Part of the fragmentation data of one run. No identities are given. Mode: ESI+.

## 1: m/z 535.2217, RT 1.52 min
491.2324 100
185.0981 18
492.2355 16
127.0324 16
429.2318 16
145.0648 11
145.0430 10
187.0754 8
473.2219 7
390.1845 5
447.2062 5
143.0855 4
186.1065 4
246.0906 3

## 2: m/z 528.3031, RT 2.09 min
187.1078 100
302.1347 42
213.0870 20
199.1805 20
185.0921 17
342.2025 9
227.1754 9
284.1240 7
188.1113 4

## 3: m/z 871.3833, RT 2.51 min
227.1391 100
357.2498 88
340.2233 77
228.1708 44
199.1441 31
339.2391 31
322.2126 27
268.1657 15
155.0816 11
266.1499 9
211.1443 8
358.2533 8
341.2266 7
209.1285 6
228.1432 6
183.1493 5
285.1923 5
131.1179 5

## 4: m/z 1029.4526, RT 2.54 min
228.1708 100
211.1442 26
498.2924 19
183.1493 18
480.2820 16
339.2397 8
515.3188 8
385.2076 6
470.2975 6
356.2178 6
313.1507 5
426.2347 5
288.1557 5
115.0868 5
367.1974 4
497.3077 3
357.2498 3
229.1746 3

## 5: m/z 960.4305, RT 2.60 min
228.1708 100
340.0819 30
211.1443 29
284.1606 20
183.1494 19
212.1032 13
397.2450 12
512.1291 9
297.1926 8
325.1875 7
339.0980 7
379.2346 7
266.1499 7
369.2492 6
466.1239 6
494.1202 4
229.1741 4
147.0766 4

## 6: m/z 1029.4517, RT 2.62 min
228.1708 100
211.1442 27
183.1493 19
498.2922 18
480.2819 18
339.2392 7
515.3188 7
288.1553 6
426.2348 6
313.1506 6
385.2086 6
470.2979 5
356.2181 5
497.3086 4
115.0866 4
229.1745 4
322.2126 3
357.2497 3

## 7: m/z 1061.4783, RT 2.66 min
228.1709 100
211.1442 25
480.2819 19
498.2922 19
183.1493 16
515.3188 8
339.2392 8
426.2350 6
313.1508 5
288.1556 5
497.3088 5
385.2080 5
470.2977 4
356.2182 4
115.0866 4
367.1980 4
229.1746 4
322.2126 3

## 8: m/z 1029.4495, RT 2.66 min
228.1708 100
211.1441 26
480.2818 21
183.1493 19
498.2924 17
339.2391 9
515.3174 9
385.2074 8
470.2972 7
313.1506 7
426.2357 6
288.1555 5
356.2185 5
497.3090 5
115.0865 5
322.2127 4
367.1978 3
357.2494 3

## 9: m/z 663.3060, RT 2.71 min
619.3164 100
145.0431 47
127.0325 25
620.3194 20
432.1589 19
145.0648 16
246.0907 10
273.1268 9
255.1163 8
557.3159 7
187.0755 7
280.2021 6
560.2422 5
313.1817 5
601.3069 4
288.1230 4

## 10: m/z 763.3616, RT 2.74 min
228.1709 100
211.1442 45
183.1493 40
284.1607 30
212.1030 13
266.1497 13
297.1926 11
369.2500 9
379.2346 8
397.2453 8
325.1874 8
256.1654 5
559.2518 4
307.1766 4
472.1822 4
115.0867 4
212.1473 3
229.1745 3

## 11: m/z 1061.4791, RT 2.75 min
228.1709 100
211.1442 25
480.2820 19
183.1494 17
498.2924 16
515.3192 8
339.2396 7
313.1510 6
288.1557 6
470.2977 5
426.2348 5
115.0866 5
356.2181 5
497.3086 5
385.2086 4
322.2129 4
357.2493 3

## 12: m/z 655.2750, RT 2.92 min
655.2709 100
295.0742 40
257.0585 25
356.0908 21
338.0804 19
419.1379 19
537.2257 19
255.0427 18
237.0320 18
309.0538 18
239.0480 18
312.1006 16
336.1016 16
378.1481 15
404.1266 15
426.1693 15
422.1365 14
438.1562 13

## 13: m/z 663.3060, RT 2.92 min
619.3165 100
145.0431 39
127.0325 24
432.1589 19
620.3195 18
145.0649 14
246.0910 9
273.1270 8
280.2020 8
557.3156 7
255.1164 6
560.2446 5
187.0755 5
288.1231 4
313.1822 4
414.1479 4
171.0224 4
601.3049 3

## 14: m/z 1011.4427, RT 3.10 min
228.1709 100
183.1493 73
211.1442 52
749.2398 20
731.2289 19
748.2583 13
478.1244 11
506.1188 8
469.1349 8
617.1870 7
689.2583 7
620.1632 7
703.2363 7
451.1237 6
115.0866 6
609.2164 6
574.1580 6
958.3920 6

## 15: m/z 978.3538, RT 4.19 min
366.0974 100
424.0850 81
511.1168 61
126.0550 40
273.1082 39
532.1790 25
146.0271 24
550.1896 24
492.1476 23
400.0851 14
162.0762 13
195.0765 11
526.1893 10
508.1787 10
367.1004 6
512.1191 6
425.0886 5
112.0392 5

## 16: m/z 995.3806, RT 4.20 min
511.1170 100
366.0974 86
273.1081 58
424.0851 57
126.0550 44
550.1893 32
532.1789 28
492.1473 27
526.1893 22
146.0271 18
162.0762 14
400.0848 13
508.1791 11
512.1203 11
637.2219 10
619.2115 9
195.0764 9
367.1007 6

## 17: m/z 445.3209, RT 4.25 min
381.3227 100
445.3210 96
282.2542 16
382.3260 13
329.0591 8
357.0541 4
389.2833 4

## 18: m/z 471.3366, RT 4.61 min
407.3383 100
471.3367 74
408.3416 15
282.2539 8
283.2382 5

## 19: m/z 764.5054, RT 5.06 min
764.5059 100
746.4954 21
280.2385 17
402.3481 16
747.4985 5
403.3518 2
291.1227 2
728.4852 1
263.2123 1
224.2005 1
282.2542 1
281.2419 1
309.1336 1
265.1069 1
385.3223 1
404.3624 1

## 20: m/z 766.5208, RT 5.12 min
766.5211 100
748.5109 30
282.2542 29
404.3640 16
749.5152 8
283.2579 3
405.3676 2
291.1223 2
390.3492 2
747.4965 2
280.2386 2
226.2169 1
730.4974 1
265.2273 1
403.3516 1
281.2419 1
309.1342 1

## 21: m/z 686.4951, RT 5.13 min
686.4955 100
282.2541 28
668.4848 25
404.3637 18
669.4881 5
405.3671 2
283.2574 2
650.4741 2
265.2275 1
226.2165 1

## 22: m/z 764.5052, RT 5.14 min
764.5059 100
746.4954 21
402.3480 18
280.2384 16
747.4989 5
403.3514 2
291.1226 2
729.4680 1
385.3213 1
281.2418 1
728.4846 1
309.1331 1
263.2117 1
224.2010 1
273.1124 1
265.1072 1

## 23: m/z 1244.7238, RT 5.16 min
1200.7366 100
1244.7280 84
1156.7451 62
1138.7340 48
1182.7290 32
1226.7084 20
1060.7007 15
1164.7141 14
1201.7301 14
1140.7197 11
1120.7227 11
1157.7485 10
1096.7250 10
1078.7167 9
1122.6979 9
990.7716 8
158.1726 7
1155.7399 7

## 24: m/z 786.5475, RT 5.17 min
786.5479 100
282.2541 27
768.5370 22
404.3637 19
706.5374 14
666.5054 9
688.5260 7
648.4943 7
626.4736 6
769.5411 6
684.5164 5
724.5483 4
707.5410 4
608.4636 3
667.5089 3
405.3672 2
750.5278 2
283.2574 2

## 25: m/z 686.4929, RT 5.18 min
686.4929 100
282.2541 38
404.3638 23
668.4796 22
649.4985 18
667.5089 18
405.3672 8
283.2575 8
650.5042 8
669.4860 5
631.4876 5
632.4908 3
265.2276 2
226.2169 2
627.4775 2

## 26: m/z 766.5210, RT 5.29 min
766.5209 100
282.2538 22
748.5108 19
404.3635 15
749.5140 5
405.3669 2
291.1226 2
283.2573 2
265.2273 2
226.2165 1
730.5006 1
309.1330 1
273.1120 1
265.1069 1

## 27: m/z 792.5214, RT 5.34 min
792.5185 100
774.5078 40
282.2541 25
404.3636 18
775.5110 9
773.5103 4
756.4966 4
405.3668 3
283.2573 2
265.2275 2
226.2168 2
457.2386 2

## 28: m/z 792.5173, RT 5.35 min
792.5189 100
774.5082 40
282.2542 27
404.3639 19
775.5108 8
773.5126 4
756.4974 3
405.3677 3
283.2577 3
335.1300 2
265.2276 2
226.2167 2
757.4998 1

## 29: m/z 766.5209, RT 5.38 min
766.5215 100
282.2540 20
748.5109 19
404.3637 15
749.5141 5
405.3670 2
291.1227 2
283.2576 2
226.2166 1
265.2274 1
730.4995 1
309.1334 1
273.1122 1
265.1071 1

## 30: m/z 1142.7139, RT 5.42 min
1142.7250 100
1098.7393 87
1080.7296 39
1124.7140 31
1106.7058 21
1099.7365 20
1062.7223 19
1038.7133 8
1125.7162 6
282.2539 6
1107.6915 5
946.0371 4
386.3535 4
1104.4645 4
966.1084 4
668.4849 4
1097.7236 4
924.2394 4

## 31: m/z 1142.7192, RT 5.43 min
1142.7251 100
1098.7385 82
1080.7313 45
1124.7135 34
1099.7354 22
1106.7063 15
1062.7097 13
1038.7117 12
1081.7261 12
282.2543 5
1020.6978 5
1063.7191 5
1125.7074 4
1044.6582 4
897.5321 4
1107.7114 4
680.4133 4
134.8500 3

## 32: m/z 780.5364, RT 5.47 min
780.5372 100
762.5266 19
282.2540 18
404.3636 14
763.5295 5
405.3668 2
305.1384 2
283.2575 1
226.2166 1
265.2275 1
744.5163 1
323.1491 1
279.1227 1
287.1278 1

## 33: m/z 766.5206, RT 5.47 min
766.5215 100
282.2541 21
748.5106 19
404.3638 15
749.5146 5
405.3669 2
283.2574 2
291.1227 2
730.4990 1
226.2165 1
393.3307 1
265.2275 1
392.3270 1
273.1122 1
265.1072 1
309.1336 1

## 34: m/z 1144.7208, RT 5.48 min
1144.7244 100
1100.7396 64
1126.7036 37
1082.7202 31
282.2541 21
1064.6984 20
1101.7354 15
1108.6870 14
1099.7391 10
404.3633 10
1127.7086 8
1081.7255 7
1040.7085 6
1038.7565 6
1090.6989 6
1125.7047 6
1083.7206 6
1046.6946 5

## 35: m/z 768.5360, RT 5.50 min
768.5369 100
750.5263 20
284.2697 18
406.3794 14
751.5302 4
749.5132 2
282.2540 2
291.1227 1
407.3827 1
283.2574 1
732.5165 1
285.2731 1
405.3672 1
404.3640 1
309.1332 1
228.2326 1
267.2433 1
273.1123 1

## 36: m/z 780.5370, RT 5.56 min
780.5371 100
762.5265 20
282.2540 18
418.3793 8
404.3636 7
763.5294 4
296.2699 2
419.3825 1
283.2575 1
226.2165 1
744.5183 1
265.2277 1
405.3677 1
291.1231 1

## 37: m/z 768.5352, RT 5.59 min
768.5358 100
750.5254 19
284.2699 14
406.3795 11
282.2542 5
749.5161 4
404.3637 4
751.5283 4
283.2575 3
405.3664 2
732.5129 2
309.1336 1
291.1224 1
407.3831 1
273.1113 1
265.1069 1
123.0804 1
113.0598 1

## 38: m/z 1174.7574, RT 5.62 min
1174.7593 100
1130.7701 53
282.2540 48
1112.7650 34
418.3783 19
1156.7423 18
1094.7483 13
1131.7629 13
1068.7654 13
1138.7313 11
756.5327 10
1076.7319 9
1070.7377 8
1129.7550 8
1113.7592 8
669.0903 7
782.5170 6
578.2103 6

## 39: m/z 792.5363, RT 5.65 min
792.5369 100
282.2541 33
774.5263 31
430.3793 22
775.5304 7
431.3827 3
283.2571 2
291.1231 2
308.2700 2
756.5148 2
226.2166 1
309.1329 1

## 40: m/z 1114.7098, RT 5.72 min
1114.7231 100
1070.7344 84
282.2538 33
1052.7191 31
1096.7135 27
1069.7335 24
1078.7070 15
1071.7307 15
404.3631 14
1034.7106 11
1010.7044 10
1051.7180 8
1097.7072 6
742.5245 6
768.5024 6
1095.7114 5
724.5139 5
1053.7244 5

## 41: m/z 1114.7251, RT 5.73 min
1114.7306 100
1070.7406 75
282.2540 38
1052.7252 28
1096.7162 28
404.3634 20
1078.7087 16
1069.7336 16
1071.7380 15
768.5016 13
1034.7181 13
724.5110 12
1010.7220 8
750.4904 7
668.4841 7
706.5031 6
1051.7255 6
1016.7122 5

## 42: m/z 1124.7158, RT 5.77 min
1124.7126 100
1080.7308 75
1062.7207 29
1106.7047 25
1081.7330 21
632.4108 11
1044.7111 11
1088.6903 10
1020.7120 9
1063.7213 9
1070.6897 8
1107.7087 8
1026.6953 7
660.4074 6
560.3571 5
872.5685 4
1079.7189 4
1002.6972 3

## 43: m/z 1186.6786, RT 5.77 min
1186.6713 100
1080.6948 81
1142.6810 76
1124.6803 70
1062.6841 50
1098.7040 46
1106.6646 36
1168.6703 22
1044.6693 21
1143.6938 18
1038.6807 16
1088.6643 16
1125.6849 15
1020.6691 12
1099.7085 12
984.6468 11
718.5357 10
1063.6844 10

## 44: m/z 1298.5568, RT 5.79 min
228.1708 100
183.1493 85
211.1441 61
469.1358 50
428.1454 30
311.1026 29
270.1125 29
242.1176 28
487.1465 27
145.0648 24
849.2733 17
227.1391 17
357.2498 16
451.1252 12
340.2233 12
322.2127 10
339.2393 10
563.1415 9

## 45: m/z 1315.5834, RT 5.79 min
228.1709 100
183.1493 67
211.1442 55
469.1357 40
428.1454 27
487.1469 25
270.1126 22
357.2499 21
849.2726 21
242.1176 21
311.1028 21
145.0650 16
340.2233 15
227.1392 14
867.2825 13
339.2395 12
451.1254 11
563.1414 9

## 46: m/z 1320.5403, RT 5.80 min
1320.5394 100
1075.4750 56
1303.5145 15
1076.4789 10
1003.4172 8
1031.4478 7
1248.4829 7
1302.5267 4
1276.5093 4
1207.5331 3
1304.5121 3
228.1711 3
537.3009 2
1259.4879 2
183.1493 2
1206.4922 2
1144.4954 2

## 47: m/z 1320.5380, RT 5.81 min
1320.5396 100
1075.4742 58
1303.5132 17
1003.4160 10
1076.4771 10
1031.4524 7
1248.4814 7
1207.5281 5
1304.5188 4
1302.5266 3
959.3937 3
537.3041 3
1276.5062 3
228.1713 3
1206.4999 2
1144.4987 2
183.1494 2

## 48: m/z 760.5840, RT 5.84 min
760.5839 100
386.3531 30
742.5727 5
387.3565 4
404.3639 3
369.3267 2
460.3903 1
743.5752 1
121.1014 1
616.4688 1
355.3109 1

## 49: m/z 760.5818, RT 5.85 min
760.5836 100
386.3530 32
742.5736 4
404.3639 4
387.3561 4
369.3260 2
460.3900 2
355.3109 1
616.4662 1
544.4464 1
743.5750 1

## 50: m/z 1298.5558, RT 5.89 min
228.1708 100
183.1493 83
211.1442 59
469.1354 49
428.1459 29
270.1125 26
242.1178 26
487.1462 25
311.1029 23
145.0648 20
849.2736 19
340.2231 14
227.1390 14
451.1245 13
357.2500 13
570.1852 9
322.2126 9
187.0753 9

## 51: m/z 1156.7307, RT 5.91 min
1156.7283 100
1112.7546 36
1138.7136 23
650.4232 18
1094.7371 14
678.4185 8
1113.7607 8
1106.7062 6
578.3661 6
890.5751 6
1139.7157 5
1124.7201 5
1080.7363 5
1137.7085 5
1120.6935 5
1111.7450 4
1062.7198 4
1076.7177 4

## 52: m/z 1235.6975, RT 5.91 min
1084.6836 100
1085.6859 20
1066.6725 18
1102.6930 11
1120.7035 5
1138.7146 5
288.1917 5
818.5312 4
242.1863 4
1067.6755 4

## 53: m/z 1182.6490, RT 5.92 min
1084.6836 100
1066.6725 30
1085.6863 24
1102.6935 22
288.1918 10
242.1864 8
1067.6760 8
818.5317 6
1048.6617 6
1103.6967 6
596.3909 5
244.1656 5
174.1238 5
356.2546 4
578.3805 4

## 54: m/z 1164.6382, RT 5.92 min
1066.6730 100
1067.6761 24
818.5319 15
1048.6625 11
1084.6832 7
988.6268 6
288.1919 3

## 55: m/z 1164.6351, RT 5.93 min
1066.6730 100
1067.6763 22
818.5320 14
1048.6636 9
1084.6852 9
988.6254 7
446.2868 3

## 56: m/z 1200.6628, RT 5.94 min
1084.6832 100
1102.6937 73
1120.7031 54
1066.6724 30
288.1919 30
1085.6862 29
1103.6962 22
244.1657 21
242.1864 17
1121.7070 15
818.5309 12
836.5424 11
1156.7133 11
854.5535 10
1138.7009 10
1094.7090 9
1067.6742 8
596.3910 8

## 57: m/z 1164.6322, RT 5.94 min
1066.6729 100
1067.6763 20
818.5323 14
1048.6627 10
1084.6847 6
988.6252 6
242.1863 3
1146.7041 3

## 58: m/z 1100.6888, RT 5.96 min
1100.6847 100
1056.6965 41
1082.6708 40
1038.6857 26
1055.7169 14
1064.6633 14
1083.6718 12
1020.6765 12
1057.7004 10
516.3269 9
622.4067 9
1081.6904 8
1037.7131 6
1063.6862 6
1039.6854 6
996.6722 4
1002.6664 4
1046.6661 4

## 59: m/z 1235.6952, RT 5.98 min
1084.6840 100
1085.6869 21
1066.6727 20
1102.6942 15
818.5318 6
1120.7041 6
1138.7155 5
288.1920 5
1067.6752 4
242.1865 4
1048.6633 3

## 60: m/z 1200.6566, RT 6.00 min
1102.6930 100
1084.6837 96
1120.7032 40
1066.6716 36
818.5319 30
288.1921 20
854.5535 17
1103.6965 17
836.5424 16
244.1655 15
1085.6841 14
560.3549 13
242.1866 13
1083.6703 12
1101.6843 11
1094.7069 10
1156.7074 10
596.3903 8

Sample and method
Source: Streptomyces sp.
Instrument: Q Exactive
Method: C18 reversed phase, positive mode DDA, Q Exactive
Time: 14 days
Medium: ISP-2 agar
Material: culture extract
Extract: methanol
Project: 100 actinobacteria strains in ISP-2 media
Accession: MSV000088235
